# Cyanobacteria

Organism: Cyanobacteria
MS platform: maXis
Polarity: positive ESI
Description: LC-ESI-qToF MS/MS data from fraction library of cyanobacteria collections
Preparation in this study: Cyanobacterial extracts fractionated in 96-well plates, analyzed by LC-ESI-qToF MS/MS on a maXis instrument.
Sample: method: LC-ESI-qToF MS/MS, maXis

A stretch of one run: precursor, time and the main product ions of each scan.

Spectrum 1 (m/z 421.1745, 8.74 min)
m/z          Rel. Int.
419.283      999
313.206      899
295.190      725
331.220      667
251.042      530
314.214      356
155.054      257
381.192      249
267.188      240
337.244      228
173.073      224
191.107      224
276.228      220
373.315      220
421.177      211
296.203      207
124.119      203
156.141      203
401.300      199
419.336      195
285.220      191
217.083      178
295.138      178
373.281      178
360.191      174
374.272      174
413.344      170
256.218      166

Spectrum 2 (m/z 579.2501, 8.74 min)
m/z          Rel. Int.
301.213      999
302.214      183
303.221      50
577.372      42
576.354      38
309.155      36
444.337      27
194.078      26
301.169      26
239.239      26
131.000      25
238.123      24
268.299      23
319.202      23
437.380      23
440.365      23
184.081      22
219.104      22
228.957      22
258.965      22
279.196      22
219.031      22
472.375      22
562.400      22
144.077      21
191.002      21
198.077      21
221.065      21

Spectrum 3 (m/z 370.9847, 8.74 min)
m/z          Rel. Int.
355.074      999
301.211      533
285.009      500
267.000      425
357.069      311
356.072      259
299.062      243
281.053      229
286.016      217
302.214      217
268.985      198
329.171      149
268.004      145
369.193      123
252.274      104
133.012      102
139.131      102
147.065      98
151.022      96
211.048      96
149.047      92
287.007      92
301.175      92
323.887      92
270.980      90
219.105      88
147.115      86
159.052      86

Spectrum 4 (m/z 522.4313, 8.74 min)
m/z          Rel. Int.
300.060      999
299.063      487
281.050      442
301.061      430
302.058      379
479.348      379
519.212      348
123.095      341
416.047      341
266.026      335
245.079      322
177.062      316
149.047      310
135.118      297
105.035      291
147.067      291
223.085      291
122.097      284
283.051      284
417.031      284
485.470      284
415.038      272
169.052      265
289.176      265
359.018      265
519.296      265
137.059      259
265.020      259

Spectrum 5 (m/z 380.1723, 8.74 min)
m/z          Rel. Int.
295.194      999
313.208      778
365.319      549
331.211      336
360.250      336
314.216      309
353.938      259
301.208      240
195.139      217
335.215      214
341.199      210
184.094      195
277.165      195
323.160      195
351.908      195
378.315      195
159.124      191
349.237      187
151.073      179
218.019      179
107.085      175
366.259      175
357.285      172
360.376      172
166.988      168
311.074      168
315.254      168
323.221      168

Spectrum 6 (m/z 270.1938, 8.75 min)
m/z          Rel. Int.
158.959      999
252.182      966
109.100      899
195.116      883
166.148      849
252.236      833
233.195      816
229.216      799
177.168      766
135.111      749
106.072      733
173.096      700
253.046      683
245.150      650
92.086       633
150.858      616
115.123      600
251.246      450

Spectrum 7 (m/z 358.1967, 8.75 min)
m/z          Rel. Int.
105.071      999
315.168      696
106.071      598
313.200      583
295.197      568
297.224      568
333.305      545
356.235      454
204.070      401
301.215      401
317.189      401
173.136      371
230.106      363
286.017      363
123.097      348
269.062      348
285.217      348
177.130      341
205.117      341
333.185      341
134.098      326
123.117      318
153.034      318
302.136      318
153.061      310
314.197      310
253.220      303
341.283      303

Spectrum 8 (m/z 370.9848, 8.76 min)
m/z          Rel. Int.
355.069      999
301.212      667
356.069      467
267.002      274
302.216      239
285.013      232
299.064      217
268.997      162
281.050      157
283.053      130
265.017      123
250.969      122
251.963      116
357.067      116
267.997      106
278.988      83
369.252      78
301.244      74
344.308      72
192.973      71
283.022      71
149.046      70
266.010      70
151.030      68
332.285      68
356.142      68
267.214      65
187.144      64

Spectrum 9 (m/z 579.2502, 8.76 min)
m/z          Rel. Int.
301.213      999
302.214      156
577.364      63
577.097      59
359.202      51
491.366      48
505.285      44
491.331      44
284.296      41
293.150      41
258.244      40
184.067      39
441.292      39
72.945       38
341.165      38
476.383      38
562.355      38
121.100      37
169.103      37
240.906      37
266.067      37
560.368      37
283.190      36
303.244      36
173.098      35
321.117      35
267.061      34
336.108      34

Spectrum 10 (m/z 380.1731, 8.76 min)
m/z          Rel. Int.
331.217      999
313.205      721
295.196      680
332.214      529
301.213      474
147.116      392
296.207      365
363.192      256
295.246      251
361.257      246
182.112      242
245.187      237
134.105      228
349.238      228
161.128      219
195.116      219
314.222      219
338.238      214
227.148      210
377.231      210
205.200      205
297.234      205
321.099      205
378.214      205
157.097      201
221.204      201
271.206      201
277.128      201

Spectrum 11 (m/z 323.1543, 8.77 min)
m/z          Rel. Int.
320.228      999
279.236      849
292.814      849
268.266      686
321.237      674
129.013      649
131.085      624
249.192      624
299.678      612
142.135      562
209.190      549
280.233      549
321.178      537
111.037      524
277.141      524
161.133      512
321.131      512
321.203      462
285.257      449
239.094      437

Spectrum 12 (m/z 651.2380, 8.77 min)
m/z          Rel. Int.
311.163      999
651.241      862
626.445      798
625.431      719
301.212      640
649.452      640
413.342      632
647.408      625
310.161      553
395.328      539
479.305      539
395.211      532
603.435      517
349.169      510
354.289      510
364.183      503
588.415      460
607.421      460
170.979      446
559.359      446
602.421      446
289.267      438
337.298      438
476.327      438
577.362      438
235.141      431
419.246      431
185.132      424

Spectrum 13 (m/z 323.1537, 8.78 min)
m/z          Rel. Int.
321.243      999
279.231      425
223.168      386
188.147      299
151.153      280
160.137      275
307.095      275
163.146      270
140.154      265
123.044      251
257.099      251
300.178      251
119.081      246
199.151      241
119.066      222
183.115      222
284.924      217
287.240      217
297.045      212
181.015      208
206.127      208
265.214      208
285.263      208
189.136      203
185.905      193
303.202      193
126.989      188
189.057      188

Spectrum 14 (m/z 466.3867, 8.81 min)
m/z          Rel. Int.
427.198      999
428.207      749
463.786      624
463.290      611
316.757      437
111.115      396
464.269      382
159.969      375
273.032      361
265.188      354
391.203      333
427.263      333
223.242      326
446.234      326
423.287      319
360.304      305
401.304      305
430.791      305
464.227      305
265.963      298
419.332      298
335.291      291
232.955      285
257.241      285
130.825      277
218.190      277
254.059      277
184.889      271

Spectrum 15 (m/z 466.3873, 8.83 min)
m/z          Rel. Int.
427.204      999
464.338      523
464.330      424
463.775      421
463.312      263
327.952      253
382.370      219
335.297      205
346.057      198
322.781      195
333.247      195
351.885      185
201.042      181
297.145      181
463.278      181
166.944      178
184.213      178
242.287      178
406.226      168
127.157      157
179.112      157
216.149      154
149.023      151
249.148      151
329.310      151
125.068      147
263.160      147
331.183      147

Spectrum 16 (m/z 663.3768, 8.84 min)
m/z          Rel. Int.
335.293      999
351.288      517
336.295      339
352.288      139
496.946      62
331.279      54
661.475      52
340.279      47
333.249      42
337.293      40
340.788      39
369.264      38
303.263      37
411.275      35
145.111      32
194.147      32
339.290      31
121.109      30
497.424      30
497.939      30
646.620      30
366.305      29
163.125      28
147.124      28
661.443      28
209.063      27
309.167      27
325.770      27

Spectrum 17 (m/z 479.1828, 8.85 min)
m/z          Rel. Int.
179.068      999
151.039      351
291.195      283
445.327      268
375.284      231
289.246      186
439.312      165
477.387      162
477.321      158
164.083      152
477.196      147
461.325      141
196.067      134
131.073      127
210.051      112
462.325      112
149.135      110
403.152      107
226.099      97
237.082      97
152.077      96
405.288      96
201.166      94
213.079      92
435.362      92
316.275      90
351.296      90
398.274      90

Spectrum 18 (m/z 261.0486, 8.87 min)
m/z          Rel. Int.
259.283      999
259.083      787
224.159      576
259.106      541
241.107      517
258.280      517
217.115      505
176.009      494
191.184      494
187.060      458
181.090      447
129.056      435
259.098      411
259.167      353

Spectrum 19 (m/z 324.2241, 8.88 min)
m/z          Rel. Int.
265.254      999
247.239      840
185.154      636
286.327      613
255.252      602
257.095      556
322.275      545
145.109      534
279.238      522
97.105       500
156.136      500
209.193      500
121.065      488
123.123      488
157.125      477
175.063      465
284.293      465
163.153      454
184.170      454
247.126      454
307.259      454
121.103      443
212.203      443
287.156      443
221.083      431
249.242      420
322.309      420
129.092      409

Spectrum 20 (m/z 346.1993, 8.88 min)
m/z          Rel. Int.
276.704      999
325.766      999
185.062      934
325.249      868
314.201      803
337.273      803
327.201      786
344.180      770
344.223      754
153.019      737
301.227      704
334.272      704
175.105      672
305.240      672
277.287      655
313.218      639
265.250      622
303.154      622
235.055      606
306.238      590
308.265      573

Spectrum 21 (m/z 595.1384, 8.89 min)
m/z          Rel. Int.
593.277      999
567.293      665
522.299      401
479.241      354
568.294      323
265.254      319
476.265      307
505.217      287
525.282      287
247.245      264
435.253      244
463.220      240
493.250      228
536.297      228
593.441      228
477.271      220
535.305      216
506.219      212
593.370      212
480.241      208
120.093      201
147.115      201
433.236      197
465.325      193
337.163      189
465.231      185
495.279      185
523.300      185

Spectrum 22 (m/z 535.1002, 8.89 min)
m/z          Rel. Int.
507.278      999
435.260      695
533.358      536
433.205      529
434.247      509
533.287      450
271.273      377
493.340      364
447.220      344
487.980      344
135.123      318
156.037      318
289.135      318
317.168      318
448.223      318
461.273      311
366.141      304
263.164      291
313.130      291
360.259      291
404.311      291
421.210      291
322.259      284
421.242      284
506.231      284
520.239      284
96.093       278
130.159      278

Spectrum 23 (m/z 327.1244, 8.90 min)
m/z          Rel. Int.
324.327      999
325.329      894
266.255      328
265.251      305
247.243      267
325.160      204
325.270      169
149.132      163
109.103      159
285.276      157
243.893      151
95.086       146
325.220      146
139.119      134
164.164      126
125.099      114
237.236      112
325.378      112
135.139      110
284.293      110
111.115      108
143.107      108
103.072      106
245.237      102
163.151      100
212.153      100
248.244      100
177.162      98

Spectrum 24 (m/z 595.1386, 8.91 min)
m/z          Rel. Int.
421.243      999
567.291      822
325.274      683
593.284      644
593.546      578
173.080      546
522.300      539
422.245      519
327.230      473
235.211      434
461.247      388
568.297      381
564.081      375
445.112      368
271.086      362
119.090      355
535.311      348
342.018      342
529.447      342
145.101      335
315.119      335
566.323      335
538.285      322
566.279      322
279.059      309
433.244      309
539.320      309
553.417      302

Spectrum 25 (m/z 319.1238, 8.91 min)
m/z          Rel. Int.
317.205      999
171.091      777
317.166      777
147.115      652
245.063      652
261.127      652
295.685      625
123.117      611
317.120      611
188.131      597
303.154      555
212.092      500
301.151      500
317.082      500

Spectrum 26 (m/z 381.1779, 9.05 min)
m/z          Rel. Int.
272.207      999
365.323      999
239.235      887
158.966      858
335.151      788
346.171      760
163.153      746
175.149      746
303.261      746
319.749      746
295.233      718
340.180      704
335.280      690
321.204      676
366.289      676
220.157      661
315.224      661
365.162      661
215.054      647
271.209      647
322.184      647
287.239      633
331.215      633
135.120      619
111.121      605
169.085      605
214.099      605
336.168      605

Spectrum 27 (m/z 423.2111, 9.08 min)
m/z          Rel. Int.
288.918      999
421.335      828
389.108      785
258.190      756
343.160      756
162.945      714
295.131      714
413.279      699
334.185      685
286.997      656
169.121      642
137.061      614
205.157      614
217.197      614
233.177      614
304.312      614
334.258      614
421.185      614
153.090      585
314.205      585
385.169      585
109.064      571
137.085      571
197.100      571
315.225      571
184.881      557
253.052      557
309.202      557

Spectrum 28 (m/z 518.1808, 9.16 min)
m/z          Rel. Int.
475.200      999
236.094      744
253.052      701
476.202      691
221.067      659
515.286      638
163.115      595
477.232      595
315.229      574
497.345      574
248.148      552
146.103      542
161.023      542
167.995      542
345.898      542
485.795      542
254.149      531
442.305      531
208.064      500
270.324      500
450.770      489
160.995      478
193.126      478
240.268      478
191.055      468
222.126      468
289.085      468
449.241      468

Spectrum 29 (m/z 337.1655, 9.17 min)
m/z          Rel. Int.
277.250      999
335.293      815
276.243      455
233.181      254
320.262      254
278.253      247
298.141      240
335.225      236
169.160      212
279.259      180
201.045      173
275.168      169
123.086      162
311.235      159
121.060      152
163.110      152
235.114      148
220.179      141
231.055      141
251.207      141
181.096      138
335.168      138
128.956      134
273.260      134
132.983      127
168.060      127
275.240      127
205.157      124

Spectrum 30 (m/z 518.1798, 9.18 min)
m/z          Rel. Int.
515.399      999
270.319      510
206.199      367
302.195      367
303.268      352
365.239      352
349.188      338
516.439      338
139.072      331
515.341      331
251.074      323
442.300      323
245.125      316
313.282      309
413.259      309
371.234      302
301.172      288
475.208      288
385.271      280
131.085      273
155.039      273
199.137      273
293.292      273
515.302      273
516.322      266
123.097      259
312.054      259
476.193      259

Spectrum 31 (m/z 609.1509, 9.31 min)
m/z          Rel. Int.
421.240      999
581.312      912
522.299      716
476.255      519
590.580      468
606.387      450
605.420      421
472.909      381
435.253      375
435.803      335
284.296      312
402.943      306
582.314      306
393.294      295
336.991      289
547.478      283
607.348      283
200.954      277
350.207      277
593.482      271
195.171      266
382.404      266
422.239      266
360.266      260
414.217      260
436.189      260
568.361      260
431.311      254

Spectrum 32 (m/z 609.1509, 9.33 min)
m/z          Rel. Int.
581.311      999
522.296      534
421.240      482
422.241      387
507.273      350
553.283      323
480.250      203
582.314      177
476.250      174
226.950      168
521.290      150
362.926      137
606.426      137
580.305      129
508.283      126
523.300      125
607.522      120
452.216      118
494.267      118
416.355      109
520.325      105
300.212      102
479.243      99
583.309      99
535.310      97
595.317      96
407.223      94
464.334      94

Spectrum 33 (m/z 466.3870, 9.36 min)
m/z          Rel. Int.
464.284      999
327.078      832
242.286      690
432.280      618
463.773      618
394.848      606
193.029      582
463.282      582
464.763      559
354.848      547
401.962      535
418.335      535
137.096      523
463.404      523
141.169      511
189.158      500
385.228      500
464.235      500
349.177      487
156.143      476
463.173      476
213.111      463
427.395      452
464.437      452
451.390      440
464.163      428
426.392      416

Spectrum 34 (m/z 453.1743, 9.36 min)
m/z          Rel. Int.
327.081      999
413.262      749
414.271      500
318.843      481
95.084       462
121.100      453
183.042      425
315.123      425
141.093      379
437.354      379
317.912      361
305.170      342
431.300      333
451.276      333
211.146      324
450.355      324
385.226      314
451.331      296
413.187      268

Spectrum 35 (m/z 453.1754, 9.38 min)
m/z          Rel. Int.
413.269      999
385.237      697
393.232      641
327.083      633
149.098      605
451.369      568
149.023      541
451.315      513
315.154      495
351.210      477
212.055      467
451.166      467
435.322      431
333.159      412
359.243      403
375.194      403
323.199      394
373.269      394
394.216      394
450.312      394
219.140      376
337.858      376
422.869      376
317.969      367
375.317      367
386.240      367
411.332      367
451.270      358

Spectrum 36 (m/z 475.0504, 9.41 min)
m/z          Rel. Int.
473.096      999
473.316      791
249.154      599
436.309      496
441.279      487
199.145      456
337.150      432
428.333      432
472.386      423
169.085      416
210.071      416
225.083      407
241.209      407
273.022      407
425.311      407
200.958      400
173.124      392
191.186      392
281.111      392
458.090      383
453.103      376
226.078      368
395.302      368
445.809      368
454.214      368
168.069      360
174.099      360
149.057      352

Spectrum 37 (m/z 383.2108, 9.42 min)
m/z          Rel. Int.
365.321      999
183.115      281
366.326      216
185.130      202
211.147      199
199.146      195
169.103      180
197.133      175
239.181      161
147.114      152
225.166      143
231.178      122
213.164      109
253.197      103
141.078      101
171.116      101
126.102      91
323.271      91
53.924       89
242.989      89
381.303      87
229.167      84
341.253      81
149.134      80
361.876      78
159.118      77
237.171      75
316.898      75

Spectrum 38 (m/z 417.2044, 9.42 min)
m/z          Rel. Int.
399.323      999
382.318      481
415.196      440
400.323      415
134.104      405
175.149      399
381.318      389
147.117      379
135.081      353
187.108      317
173.101      312
149.137      297
175.116      297
325.184      292
349.185      292
133.104      282
189.128      272
339.307      266
136.124      261
205.121      261
97.065       251
149.024      251
172.115      251
212.153      251
227.187      251
242.199      251
161.099      246
182.109      246

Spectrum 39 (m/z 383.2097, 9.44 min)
m/z          Rel. Int.
365.318      999
366.326      333
211.149      209
199.147      166
213.163      154
243.175      149
229.159      147
212.153      136
381.303      134
363.299      129
159.117      120
271.208      118
198.132      117
157.100      116
381.178      111
183.117      109
253.197      105
381.229      105
343.130      103
323.277      97
195.119      84
363.957      84
174.152      83
163.086      76
145.096      75
185.131      74
257.187      74
139.142      71

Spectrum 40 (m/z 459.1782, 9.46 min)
m/z          Rel. Int.
457.367      999
457.310      774
166.051      545
393.214      280
457.225      242
328.100      218
456.275      198
325.237      191
311.237      187
437.237      177
456.340      177
149.129      167
199.150      167
341.200      167
125.134      164
133.090      164
300.201      164
171.070      160
215.134      160
312.197      160
269.223      157
383.327      157
138.069      153
272.210      153
255.170      150
358.104      150
397.731      150
423.355      150

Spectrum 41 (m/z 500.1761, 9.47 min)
m/z          Rel. Int.
459.322      999
460.328      371
461.329      208
226.951      174
294.936      109
498.399      88
411.371      84
131.084      80
362.923      79
283.994      77
458.946      77
270.732      76
388.852      74
385.273      69
158.963      68
329.240      68
481.365      68
498.488      68
263.066      65
457.327      65
496.832      65
296.870      63
429.288      62
497.560      62
481.412      60
399.225      58
203.127      57
313.277      57

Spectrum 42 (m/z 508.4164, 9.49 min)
m/z          Rel. Int.
441.295      999
350.303      924
225.005      893
256.306      878
177.111      863
226.114      818
182.109      802
464.348      802
208.088      772
257.266      772
326.193      757
226.955      742
505.337      742
426.156      727
480.823      712
506.535      712
316.112      666
482.361      666
506.307      666
175.109      636
149.095      621
238.039      621
284.284      621
468.286      621
439.140      606
423.241      590
441.345      590
472.109      590

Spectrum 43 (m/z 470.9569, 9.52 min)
m/z          Rel. Int.
172.116      999
469.293      609
128.144      386
173.120      386
116.052      356
265.964      320
469.391      314
467.541      250
270.023      232
286.033      220
288.031      208
336.925      199
468.543      193
118.048      151
299.251      148
395.164      148
468.350      148
174.116      145
381.160      142
467.796      136
468.265      136
175.075      133
228.129      133
226.953      130
232.994      130
273.098      130
384.208      130
423.278      130

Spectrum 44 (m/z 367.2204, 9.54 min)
m/z          Rel. Int.
159.117      999
157.102      657
365.103      657
247.243      621
365.330      531
143.088      522
109.104      504
261.256      504
174.134      459
159.084      450
107.091      441
115.059      432
297.250      423
257.069      414
365.140      414
121.103      405
145.100      405
147.116      405
162.135      405
285.253      405
125.134      396
256.217      396
133.111      387
220.219      387
229.119      387
242.193      387
259.241      387
348.203      387

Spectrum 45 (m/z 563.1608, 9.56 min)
m/z          Rel. Int.
561.396      999
362.927      622
430.918      391
226.954      336
329.143      316
552.565      296
208.054      291
540.664      291
561.331      291
174.084      281
374.188      281
536.356      266
207.100      261
278.129      261
384.345      251
236.243      236
288.918      231
298.040      231
158.962      226
221.144      226
467.929      226
547.320      226
560.337      221
430.035      216
107.087      206
136.112      206
495.853      206
501.350      206

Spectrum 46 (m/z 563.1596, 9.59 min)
m/z          Rel. Int.
561.399      999
226.955      667
362.926      423
561.324      356
430.912      320
559.353      284
243.166      260
560.363      256
123.081      236
519.557      232
425.237      224
500.316      216
543.425      216
188.103      208
262.705      208
177.130      204
174.058      200
447.912      200
130.164      196
333.246      196
189.046      176
251.077      176
313.175      176
305.180      172
544.437      172
176.950      168
220.940      164
493.145      164

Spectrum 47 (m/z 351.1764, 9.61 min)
m/z          Rel. Int.
349.183      999
291.268      203
349.297      89
292.280      63
156.088      61
280.907      60
349.249      59
160.137      56
217.121      55
261.188      54
313.260      54
226.944      52
268.957      51
318.171      51
152.079      49
279.089      49
309.250      48
218.172      46
293.277      46
336.264      46
271.092      45
311.181      45
321.298      45
229.158      43
282.949      43
306.276      43
331.305      43
122.105      42

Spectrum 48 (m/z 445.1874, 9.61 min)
m/z          Rel. Int.
443.338      999
442.301      949
443.300      791
124.125      483
153.100      466
283.260      466
291.722      466
239.127      425
403.288      400
319.240      391
170.088      375
216.871      366
311.013      366
429.334      366
300.812      358
181.119      350
243.939      350
264.903      350
425.315      341
226.951      333
108.077      325
150.101      325
381.290      325
387.339      325
408.289      316
270.218      300
333.279      300
242.921      291

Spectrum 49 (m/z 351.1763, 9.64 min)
m/z          Rel. Int.
349.183      999
291.269      129
331.308      115
349.137      113
302.263      78
312.316      73
155.162      71
160.138      71
218.189      69
213.951      66
307.866      59
111.043      57
215.175      56
237.226      55
348.143      55
129.984      53
265.956      52
348.778      50
219.172      49
331.266      45
349.306      45

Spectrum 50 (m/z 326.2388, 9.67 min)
m/z          Rel. Int.
256.259      999
163.069      578
158.967      525
257.276      473
158.154      394
326.238      377
285.277      359
286.310      333
172.170      315
311.280      315
324.236      298

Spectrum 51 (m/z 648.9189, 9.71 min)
m/z          Rel. Int.
279.211      999
645.457      771
310.192      713
646.370      699
265.969      685
283.159      685
491.154      685
319.236      657
158.961      642
283.190      642
362.924      628
365.988      628
378.898      628
421.237      614
501.354      614
643.939      614
155.086      585
155.043      571
319.091      571
447.908      571
449.313      571
174.938      557
197.975      557
239.238      557
431.923      557
459.441      557
602.386      557
173.127      542
